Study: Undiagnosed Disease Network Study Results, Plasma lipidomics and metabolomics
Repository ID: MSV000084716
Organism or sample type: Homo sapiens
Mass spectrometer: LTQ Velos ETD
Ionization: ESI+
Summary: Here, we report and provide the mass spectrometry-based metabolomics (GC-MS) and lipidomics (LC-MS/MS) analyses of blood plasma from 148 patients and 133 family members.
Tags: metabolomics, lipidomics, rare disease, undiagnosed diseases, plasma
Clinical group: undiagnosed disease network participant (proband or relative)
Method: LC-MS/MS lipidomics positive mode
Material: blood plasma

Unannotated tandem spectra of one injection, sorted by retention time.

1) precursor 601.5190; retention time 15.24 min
135.0290 16
147.0278 9
149.0234 14
151.0570 7
161.0534 10
163.0994 16
175.0630 15
177.0917 12
245.1381 16
247.1938 24
263.1674 67
265.2141 100
301.1475 7
314.2632 7
319.2294 87
321.3385 28
339.3000 9
527.4153 29
545.4677 15
583.5164 12
592.8317 8
601.5266 52

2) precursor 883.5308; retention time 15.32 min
282.9760 90
601.4465 46
623.4774 100
641.5734 8

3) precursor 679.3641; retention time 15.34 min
291.3611 4
371.2785 5
411.4814 4
423.2280 4
536.4161 5
567.3848 4
577.7765 6
593.6761 7
594.9579 7
605.4105 5
618.5305 4
619.4687 12
621.3599 10
622.4918 8
623.4791 29
635.2774 6
643.6088 5
644.3066 5
660.5331 6
661.4732 71
662.4357 100
670.4918 5

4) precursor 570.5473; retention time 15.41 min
121.0230 4
123.0261 6
135.0982 10
137.0222 6
149.0619 6
152.9778 3
158.1588 3
163.1934 3
207.1231 4
225.1243 45
254.2622 24
271.3000 8
272.2711 100
328.3760 14
371.2909 7
496.4624 12
514.4786 4
553.4076 14
570.5417 39

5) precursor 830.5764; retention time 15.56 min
184.0266 43
184.9235 9
570.6221 17
605.2700 11
645.4059 100
673.6811 7
674.5375 15
684.3936 18
685.5300 47
686.4844 7
690.4645 4
710.5489 4
730.4109 10
742.9067 4
743.5961 17
756.6887 5
768.0052 5
771.1182 6
772.0634 5
784.5353 18
812.6067 18
813.6131 11

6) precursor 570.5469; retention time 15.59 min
121.0767 5
123.0467 6
135.0294 9
137.1562 4
149.0905 4
151.0981 4
158.1571 3
163.1832 5
172.1044 3
207.2254 3
225.1902 48
253.2856 4
254.2964 23
271.2849 7
272.2833 100
283.3236 3
553.4810 7
570.5529 42

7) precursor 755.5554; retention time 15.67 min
95.0854 3
184.0735 100
185.0771 13
225.2215 4
272.2966 5
299.2581 3
359.3285 3
570.5475 73

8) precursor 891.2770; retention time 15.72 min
303.0599 19
554.1460 11
570.5817 71
609.5123 14
625.7141 9
631.5390 39
649.1804 24
706.5872 20
745.5616 29
746.4086 17
755.3361 10
793.2375 88
804.4556 29
805.7538 31
806.8826 13
831.4310 100
832.4846 26
847.4229 9
849.0637 11
872.7063 16
873.4726 20
875.0343 12

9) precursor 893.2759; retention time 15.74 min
286.9871 51
504.0856 32
570.6022 65
607.4659 100
636.2816 30
649.5891 29
651.2932 59
655.1857 30
681.4772 38
757.1906 31
764.5049 37
802.5022 33
808.3719 83
825.7188 34
829.4891 40
830.3144 48
832.4772 56
833.5143 56
834.4896 43
835.9644 35
837.9044 42
874.8333 66

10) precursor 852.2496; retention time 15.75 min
281.1088 11
283.0186 59
341.1294 10
343.0767 9
355.0563 59
356.1145 36
357.0674 43
371.1373 18
373.0950 8
429.1013 8
431.1313 8
445.1875 12
503.1533 11
504.2947 8
505.2069 17
570.5908 21
579.2125 11
592.5085 24
792.6169 17
793.7323 10
815.9658 22
817.0753 100

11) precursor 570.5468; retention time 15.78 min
121.0313 5
123.0700 5
134.9869 10
137.0559 5
149.0664 6
151.0876 4
153.0799 3
158.1363 3
207.1369 4
225.1526 48
253.2396 3
254.2503 23
272.3054 100
328.3026 15
496.5006 16
514.3444 10
570.5511 40

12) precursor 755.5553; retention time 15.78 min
95.0855 4
109.1012 3
184.0735 79
185.0770 10
225.2214 6
272.2969 8
299.2580 5
346.3329 5
359.3290 5
570.5479 100

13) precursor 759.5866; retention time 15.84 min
183.9426 100
281.0342 33
282.0960 31
283.1473 21
299.0036 36
342.0903 21
430.0691 19
431.1639 16
504.1454 51
570.5176 65
572.5561 41
573.5369 19
574.6332 64
629.6155 20
669.5063 17
675.0226 21
699.2088 47
700.3245 42
701.2866 29
740.9584 18
741.7147 74
742.5193 39

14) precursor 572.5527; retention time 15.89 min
120.9909 5
123.0297 8
135.0117 13
135.9873 7
137.0022 7
149.0365 8
150.0506 5
151.0399 5
153.0973 4
158.0822 4
207.0585 5
225.1530 48
226.1214 37
254.2292 23
255.2213 21
272.2110 99
273.2148 100
274.1944 7
328.2565 10
329.2583 15
497.4617 21
515.5142 6

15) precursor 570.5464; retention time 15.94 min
121.0642 5
123.0945 6
134.9601 9
137.0455 5
149.0256 6
151.0763 4
153.1052 4
158.1254 4
163.0880 3
207.1605 4
225.1115 46
254.2388 20
271.2788 7
272.2360 100
328.2556 15
496.4872 12

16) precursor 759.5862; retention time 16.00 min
184.0910 67
281.0199 28
282.0124 9
325.0123 10
354.9794 13
430.9570 19
502.2881 19
504.1561 11
570.5067 13
619.2306 12
619.8717 15
621.6528 17
638.6455 10
683.4816 17
699.3752 24
700.5402 72
701.4371 100
703.7476 22
729.5016 19
741.5492 47
742.6641 34
749.6309 12

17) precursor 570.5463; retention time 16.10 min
123.0685 5
135.0277 10
136.9665 5
149.0507 7
151.0305 3
153.0891 3
172.2087 4
207.1694 5
225.0911 57
253.2892 3
254.2044 23
271.2332 8
272.2324 100
273.2076 3
328.2952 14
371.2659 4
496.4715 16
514.5491 3
553.4025 11

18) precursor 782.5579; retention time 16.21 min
184.0241 100
185.0265 20
186.0079 5
697.4839 43

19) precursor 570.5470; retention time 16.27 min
121.0600 5
123.0042 8
125.0662 4
135.0247 11
137.0658 7
149.1804 8
151.0854 5
153.1463 4
158.1701 4
172.1805 5
225.1476 54
226.1545 4
254.2912 30
271.3256 7
272.2902 100
328.3795 15
371.2561 16
478.4127 11
496.5270 12
512.1608 4
552.3961 13
553.4598 41

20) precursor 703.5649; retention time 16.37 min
183.9633 100
184.9614 27
186.0507 9
684.4376 6
685.4906 11

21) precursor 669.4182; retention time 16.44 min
157.1900 7
171.8728 7
187.1375 7
187.8814 8
260.8876 8
283.2665 12
319.8596 8
420.1968 7
423.7521 8
475.0160 9
482.8563 9
499.2393 100
544.1434 9
545.4707 10
551.0663 11
555.3027 84
556.3069 21
611.3602 18

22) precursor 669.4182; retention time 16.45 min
177.0744 3
283.2303 3
492.4726 3
544.4728 9
545.4631 13
609.8275 5
611.2833 100
615.3304 3
639.7955 3
650.7193 3
651.5462 20
652.4991 7
660.3827 7

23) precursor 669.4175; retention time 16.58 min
283.2392 7
299.2420 5
320.7299 13
323.1520 8
363.1495 9
499.6784 10
511.3644 6
521.2229 5
541.3104 7
544.5347 17
545.5173 8
557.3032 8
581.4674 9
609.5113 7
611.3390 91
625.5889 9
635.4345 7
650.7850 14
651.6586 30
652.5911 22
660.6149 18
669.4178 100

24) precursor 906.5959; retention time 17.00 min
268.9767 4
286.9258 16
341.1944 15
355.0709 10
429.0341 9
602.2601 4
603.4459 4
627.5123 100
628.5435 21
646.5818 18
819.5586 3
830.6691 4
848.6306 4
888.5089 8
889.6426 13
906.6005 12

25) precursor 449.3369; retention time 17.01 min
151.1754 8
221.2509 4
227.2745 4
233.2894 4
317.2057 5
321.3533 3
335.1510 3
367.1322 3
371.3326 13
377.3159 5
387.3183 4
389.4202 16
390.6748 5
391.3240 6
393.2685 3
405.3783 9
413.3963 9
414.4446 4
430.8333 8
431.4634 100
432.3654 26
433.0575 4

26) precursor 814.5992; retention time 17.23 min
627.5117 13
628.5604 24
629.4803 100
755.3502 8
756.4568 5

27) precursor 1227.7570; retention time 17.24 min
332.1659 11
603.4144 25
711.7274 14
742.0101 19
768.5192 22
781.5303 12
828.4480 16
844.7442 12
869.5836 11
895.8427 18
901.4911 100
907.5132 29
965.5043 13
1005.3686 10
1006.4930 12
1074.9642 12
1101.4751 13
1145.6603 9
1148.8125 29
1196.1549 29
1197.7156 14
1209.8375 27

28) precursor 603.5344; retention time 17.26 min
133.0461 8
135.1086 11
137.1187 7
146.9544 8
149.0810 15
161.0849 13
163.1971 12
165.1181 8
175.0888 16
177.1391 13
189.1877 12
245.2896 18
249.1917 15
263.2243 84
267.2471 40
301.2898 7
319.2932 100
341.3278 9
511.5829 9
529.6071 21
547.5676 11
603.5303 59

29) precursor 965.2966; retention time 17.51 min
502.2090 5
600.2285 7
623.2239 4
627.2267 6
684.2302 5
685.2773 5
743.2405 7
744.3785 5
802.4639 54
803.5794 16
828.5397 100
829.5971 50
879.5434 42
880.5159 41
904.7886 8
905.5104 7
906.7341 7
907.4371 11
915.5829 6
929.0334 5
947.7347 18
948.6525 5

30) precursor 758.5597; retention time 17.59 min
184.0098 100
184.9874 25
186.0057 6

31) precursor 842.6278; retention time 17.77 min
464.3622 5
502.4717 4
561.2209 3
600.2926 8
617.4879 4
629.6005 3
657.6375 7
680.5653 3
745.5634 4
756.6276 5
757.7158 8
782.6784 10
783.4879 22
784.5909 50
796.5197 3
804.5269 100
805.5911 32
806.6109 7
820.5513 3
824.6732 10
825.6724 4
828.5807 3

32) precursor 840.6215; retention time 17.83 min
227.2073 3
500.3267 4
502.1851 4
556.1525 5
655.5002 61
657.5107 7
658.5116 5
687.4508 3
699.5484 7
763.4643 6
780.5093 13
781.5123 39
782.4872 100
793.5795 4
804.9869 4
805.7621 7
820.4854 7
822.5527 22
823.5108 3

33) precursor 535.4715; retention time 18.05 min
120.9991 14
123.0140 12
125.1002 3
135.0120 19
137.0650 11
139.0804 4
149.0313 7
151.0587 5
165.1167 4
191.1444 25
209.1083 100
235.1885 14
253.1841 67
265.2002 11
309.3829 4
461.5327 15
517.4564 6
535.4683 52

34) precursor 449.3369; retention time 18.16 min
142.0699 6
167.9466 17
223.0762 6
239.1564 10
293.9875 5
319.2611 8
331.2536 7
335.1886 6
360.2333 5
361.3180 6
371.0884 5
375.1791 13
389.1555 15
390.8753 6
393.1100 8
405.4150 8
413.4681 7
431.3793 100
432.2801 21
433.1349 20
438.1505 7
440.4501 18

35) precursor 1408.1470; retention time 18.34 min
685.5061 3
686.5571 3
703.5544 93
704.5374 100
705.5098 18
717.5439 3
718.5389 4
886.6237 52
887.5701 70
888.5023 15

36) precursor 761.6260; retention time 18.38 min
184.0821 39
198.0247 12
281.1523 23
284.1736 10
431.0865 11
444.1924 20
462.8872 41
502.3651 27
503.3130 18
504.0048 25
523.2285 92
527.1987 11
578.4188 15
620.5914 10
622.4980 10
625.3604 10
633.9120 26
702.5004 38
703.4398 100
732.6957 19
743.6588 61
744.5126 30

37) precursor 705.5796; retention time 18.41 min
184.0041 100
185.0070 28
185.9919 11
686.4998 6
687.6100 11

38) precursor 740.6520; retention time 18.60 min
184.0604 100
185.0340 27
186.0545 10
599.6064 4
710.7576 25
722.6761 15

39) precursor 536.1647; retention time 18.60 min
147.0659 14
149.0451 50
167.0557 7
221.0847 14
223.0641 11
225.0434 4
239.0952 4
281.0516 100
299.0622 75
326.9664 12
341.0181 16
344.9771 18
359.0290 11
415.0374 56
503.1084 3

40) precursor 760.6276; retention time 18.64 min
146.9820 11
184.0737 15
537.5715 3
577.5634 100
701.5569 40

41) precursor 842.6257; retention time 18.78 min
657.5940 7
745.4891 3
783.5718 14
784.5901 100
804.4863 83
805.5154 26

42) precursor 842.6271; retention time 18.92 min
184.1623 5
644.6385 5
657.6694 7
659.5838 12
714.6345 3
782.6583 5
783.5133 100
784.5387 85
799.1758 3
804.5925 9
805.7354 7
812.5219 3
814.6721 4

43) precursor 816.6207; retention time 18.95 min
184.0261 7
631.5081 31
675.4912 23
757.5911 5
758.5408 100

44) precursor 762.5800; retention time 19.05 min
124.9998 5
184.0735 100
185.0770 45
186.0778 47
187.0814 11

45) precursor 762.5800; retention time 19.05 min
183.9637 100
184.9697 58
185.9581 48
186.9799 13

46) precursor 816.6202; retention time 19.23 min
184.0733 100
207.1789 5
209.0537 5
212.1100 5
232.9997 4
311.2477 7
382.2794 6
502.3302 11
503.3393 5
504.3448 14
505.3430 7
523.2899 5
624.2171 5
724.7560 5
726.2743 6
768.8459 6

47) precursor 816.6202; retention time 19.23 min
184.1284 12
502.4341 8
503.4366 3
504.4773 7
505.4599 5
526.3645 4
527.3218 5
631.5769 51
663.9724 5
675.2159 40
676.2033 5
688.2419 3
757.6266 8
758.6000 100
798.7460 4
799.6750 5

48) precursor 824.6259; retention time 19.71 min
184.1521 5
389.4144 3
641.4149 7
696.1675 5
764.5552 15
765.4548 100
766.5570 92
775.7996 3
789.5941 4
807.6375 3

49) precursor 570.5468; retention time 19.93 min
123.0740 7
135.0452 11
137.0453 4
149.0739 6
151.0855 5
153.1356 4
158.1197 4
163.1682 3
172.2116 4
207.0796 5
225.1656 52
254.2291 25
271.3357 8
272.2527 100
273.2455 3
328.2830 18
371.2339 6
496.4932 16
514.4926 6
552.4142 5
553.3806 17

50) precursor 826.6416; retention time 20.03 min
184.1060 12
363.1724 8
446.4232 5
462.3483 11
463.2791 7
464.4941 15
465.9264 13
474.1589 6
522.4346 6
529.3388 6
603.5275 13
629.6392 5
641.7815 10
643.7978 8
764.1879 7
766.4430 13
767.5194 100
768.6368 71
796.7089 11
797.6936 8
807.5452 7
808.5552 17

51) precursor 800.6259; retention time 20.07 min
183.9775 30
184.9854 6
385.1766 5
416.1818 23
464.2836 12
465.4113 3
490.2714 8
611.3911 3
741.4492 16
742.4568 100
771.0907 23
800.6147 3

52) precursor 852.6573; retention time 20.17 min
464.3052 5
477.7996 5
589.3831 3
610.5163 6
669.5928 4
793.0364 4
793.6492 8
794.6666 100
816.4420 5
817.7102 3
825.4160 3
834.7396 10

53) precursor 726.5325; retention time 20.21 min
361.1930 22
362.2161 31
363.2297 16
364.2030 85
365.1921 100
366.1707 35
707.4717 19
708.4449 22

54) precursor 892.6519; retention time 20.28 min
490.3712 10
833.5956 12
834.5562 100
874.7009 6
892.6635 5

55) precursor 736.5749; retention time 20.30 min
184.0146 100
185.0344 26
186.0470 11

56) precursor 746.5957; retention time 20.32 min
183.9975 100
184.9771 26
186.0574 9
386.1877 5
605.4902 11
623.4169 5
703.3863 67

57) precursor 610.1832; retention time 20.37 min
147.0658 4
149.0450 14
221.0846 31
239.0953 10
266.9992 9
281.0514 19
285.0099 20
299.0620 14
344.9770 3
355.0704 100
400.9849 16
415.0372 10
418.9948 4

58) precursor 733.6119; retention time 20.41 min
183.9892 100
184.9633 19
185.9613 8
715.5463 16

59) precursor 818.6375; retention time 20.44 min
184.0693 21
633.5850 9
677.6051 5
759.5020 16
760.5859 100

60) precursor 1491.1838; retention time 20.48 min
714.6334 3
731.5352 61
732.5569 49
760.5643 96
761.5417 72
774.5704 10
775.6742 6
943.5459 96
944.5721 100

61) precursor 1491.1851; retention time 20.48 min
731.5526 59
745.6128 3
760.5094 87
774.5123 8
943.5422 100

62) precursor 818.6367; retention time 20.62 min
184.0484 15
633.5461 70
677.5346 6
759.4957 6
760.5659 100

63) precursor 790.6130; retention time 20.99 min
124.9998 4
184.0736 100
185.0771 41
186.0779 37
187.0815 8
